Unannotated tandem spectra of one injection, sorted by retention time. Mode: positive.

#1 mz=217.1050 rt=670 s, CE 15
peak_mz;Int.
217.1077;100
128.0630;60
122.8604;48
111.8456;36
177.1259;34
103.0570;32
135.0623;30
201.8109;29
141.9724;24
159.0902;24
169.0129;23
106.9567;22
206.8602;22
158.0612;21
192.0954;21
212.8017;21
159.0680;20
178.9483;20

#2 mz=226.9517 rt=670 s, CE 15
peak_mz;Int.
184.1659;100
143.0872;54
112.0946;42
212.0952;42
135.0998;40
200.9245;40
212.1425;37
145.0781;37
146.9055;35
148.0854;35
182.2174;31
210.1113;31
138.8162;30
134.0940;29

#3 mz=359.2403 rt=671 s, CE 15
peak_mz;Int.
359.2411;100
335.7913;7
294.7483;5
233.1086;5
317.1544;4
135.0005;3
263.1283;3
335.3114;3
239.1625;3
315.1477;3
327.8865;3
158.0278;3
302.1414;3
232.0908;3
286.3073;3

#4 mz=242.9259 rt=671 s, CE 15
peak_mz;Int.
187.1208;100
186.1055;79
189.0907;65
124.0855;56
133.0768;54
185.0873;51
178.0777;47
167.8549;44
191.1181;44
199.1137;44
213.1181;44
147.0990;42
227.1404;35

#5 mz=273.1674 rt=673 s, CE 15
peak_mz;Int.
273.1669;100
265.9744;32
212.2137;31
185.8139;26
208.2002;24
205.7559;23
194.8892;23
175.0958;22
186.0214;22
174.9626;20
130.1166;19
198.1053;19
188.1176;19
131.1033;19
235.1150;18
251.9477;18
164.0628;18
169.0272;18

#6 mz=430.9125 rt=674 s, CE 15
peak_mz;Int.
158.9631;100
214.9666;94
241.0482;41
378.3521;36
341.1920;30
311.2963;29
367.1583;29
376.1899;29
184.8882;24
365.1723;24
173.9533;23
226.9603;23
240.0559;23
144.1097;21
262.0078;21

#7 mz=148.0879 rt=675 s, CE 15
peak_mz;Int.
107.0619;100
138.0909;74
109.0755;64
134.0958;44
133.0620;40
133.0726;36
118.0608;30

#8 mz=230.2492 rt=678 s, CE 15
peak_mz;Int.
131.0758;100
117.0687;84
175.1274;73
188.8260;64
158.0991;61
174.0999;61
189.1123;52
175.1115;48
216.1368;48
132.0640;45
174.1299;45

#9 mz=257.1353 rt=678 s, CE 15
peak_mz;Int.
163.0481;100
188.1235;60
133.0635;35
177.1066;35
197.1086;35

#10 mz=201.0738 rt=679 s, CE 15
peak_mz;Int.
188.1267;100
184.1187;93
146.0986;78
174.0906;78
120.1079;66

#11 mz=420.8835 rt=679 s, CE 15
peak_mz;Int.
158.9634;100
184.8894;73
289.1367;52
160.0856;46
135.0057;38
319.9673;33
383.3990;31
217.0403;29
377.6682;29
251.0562;28
375.2029;24
205.0453;21
285.1123;20

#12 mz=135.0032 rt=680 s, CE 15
peak_mz;Int.
133.0777;100
122.0585;88
121.0887;38

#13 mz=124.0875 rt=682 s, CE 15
peak_mz;Int.
124.0889;100
109.0761;26
104.0590;14

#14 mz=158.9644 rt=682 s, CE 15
peak_mz;Int.
142.0617;100
122.0680;68
133.0768;62
135.0939;57
118.0391;38

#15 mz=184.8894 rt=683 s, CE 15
peak_mz;Int.
116.1095;100
116.0475;59
149.0735;52
156.0776;52
168.0819;50
169.2171;50
107.0604;43
118.0664;41
142.9397;33
148.1120;30

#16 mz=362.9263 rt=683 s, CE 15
peak_mz;Int.
231.0918;100
281.1411;75
288.7598;61
229.0421;58
268.8988;56
244.1493;47
237.1376;44
307.0101;44
243.0951;42
211.0891;39

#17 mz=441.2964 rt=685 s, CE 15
peak_mz;Int.
441.2998;100
441.2918;59
301.0130;54
307.8935;45
381.1308;45
123.9439;39
214.1359;38
397.1450;36
176.1615;35
288.3078;35
420.0582;35
231.1650;32
411.3432;28
111.9246;25
373.1920;23
377.2393;23
190.8640;22
310.9719;22

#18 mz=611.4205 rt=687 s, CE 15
peak_mz;Int.
611.4238;100
355.0705;29
311.2939;27
273.1107;22
342.8654;16
147.0663;14
401.9866;13
281.3502;13
499.9812;13
200.8650;12
270.8450;12
134.9627;11
260.8647;11
280.8419;11
221.0848;11
221.0909;11
594.1661;10
158.9605;10

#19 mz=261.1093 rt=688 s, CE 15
peak_mz;Int.
116.0632;100
130.0688;97
151.0967;44
175.0978;44
188.1081;42
188.1428;42

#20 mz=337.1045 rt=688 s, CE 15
peak_mz;Int.
200.8615;100
322.1490;70
150.0267;60
168.0833;28

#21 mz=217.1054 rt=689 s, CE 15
peak_mz;Int.
123.0189;100
161.0840;86
217.1080;86
150.8819;84
184.9339;75
144.1505;66
103.0600;64
129.0730;59
149.1072;57
124.1002;52
200.0271;48
122.9359;45
103.9727;43
136.0868;43
141.1227;43
152.1112;43
162.1030;43
203.1940;41

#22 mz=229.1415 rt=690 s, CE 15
peak_mz;Int.
189.1154;100
107.0604;54
109.0768;52
110.0704;40
121.0771;37
189.1085;33
158.0799;27
176.0891;24
196.1101;21
227.0899;21

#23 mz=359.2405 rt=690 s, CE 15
peak_mz;Int.
359.2409;100
327.2127;16
290.0658;7
261.1293;7
337.1145;6
299.8650;6
324.3606;6
207.9966;5
254.2374;5
172.1297;5
222.2445;4
270.2526;4

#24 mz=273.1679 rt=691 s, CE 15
peak_mz;Int.
273.1643;100
273.1703;54
140.0697;52
267.7291;38
136.9637;36
244.1105;35
163.1487;30
146.0930;28
152.8939;28
196.1060;26
261.1259;26
207.1998;24
148.0889;23
152.0515;20

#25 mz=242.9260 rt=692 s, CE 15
peak_mz;Int.
118.0522;100
169.0495;72
185.1231;67
180.1755;51
187.0752;49
232.0282;49
227.1213;41
198.1277;38
210.1182;38

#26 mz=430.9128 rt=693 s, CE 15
peak_mz;Int.
226.9533;100
321.6519;88
208.7982;86
274.0374;86
192.0580;75
319.1492;72
244.8452;65
423.9547;63
234.1158;58
383.6789;58
161.0019;56
165.8153;56
126.8673;54
360.6857;54
305.2843;53
426.2544;53
189.1743;51
208.1920;51

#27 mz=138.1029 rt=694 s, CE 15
peak_mz;Int.
138.1037;100
122.2178;76

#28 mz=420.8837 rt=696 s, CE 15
peak_mz;Int.
158.9675;100
159.0785;81
150.9753;78
406.3407;76
122.9300;57
158.0295;56
184.8913;48
170.9671;43
402.2584;41
307.1884;39
314.1453;39
120.9875;33
380.2227;31
161.0190;28

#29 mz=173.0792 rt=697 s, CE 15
peak_mz;Int.
154.1032;100
132.0787;78
158.0900;71
158.0963;63
157.0728;62
147.0965;58
159.0090;50
149.8207;48
157.0921;47
112.0395;40
166.1270;40
133.9996;39
158.0865;38
100.9934;34
164.1558;34
102.9572;34
160.1145;34
150.1070;29

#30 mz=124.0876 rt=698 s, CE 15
peak_mz;Int.
124.0894;100
124.0864;58
113.7699;34

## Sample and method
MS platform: Waters SYNAPT G2-S
